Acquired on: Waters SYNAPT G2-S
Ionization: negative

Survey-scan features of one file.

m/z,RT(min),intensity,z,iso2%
241.119,3.85,3.5e3,-,-
417.086,3.85,2.8e3,-,-
485.074,3.85,1.6e3,1,-
343.082,3.85,1.3e3,-,-
553.061,3.85,1.1e3,1,-
130.087,3.85,1.1e3,-,-
411.070,3.85,8.4e2,-,-
621.048,3.85,8.4e2,-,-
576.144,3.85,8.1e2,-,-
585.212,3.85,6.6e2,-,-
689.036,3.85,6.4e2,-,-
479.056,3.85,5.5e2,-,-
223.109,3.85,5.3e2,-,-
563.228,3.85,4.0e2,-,-
252.088,3.90,2.9e3,-,-
288.052,3.90,1.5e3,-,-
338.055,3.90,8.8e2,-,-
297.068,3.90,7.2e2,-,-
350.136,3.90,6.7e2,-,-
320.074,3.90,6.3e2,-,-
279.080,3.90,6.1e2,-,-
372.118,3.90,5.9e2,-,-
289.040,3.90,4.7e2,-,-
407.203,3.93,1.6e3,1,-
505.200,3.93,1.4e3,-,-
659.281,3.93,1.1e3,-,-
475.190,3.93,8.6e2,-,-
437.213,3.93,8.1e2,-,-
573.189,3.93,7.1e2,-,-
483.218,3.93,6.7e2,-,-
385.220,3.93,6.2e2,-,-
388.173,3.95,6.7e2,-,-
480.016,3.95,5.4e2,-,-
161.036,3.95,4.2e2,-,-
344.042,3.96,3.5e3,1,9
360.913,3.96,5.5e2,-,-
276.055,3.96,4.9e2,-,-
131.035,3.96,4.3e2,-,-
654.846,3.96,4.1e2,-,-
548.003,3.96,4.1e2,-,-
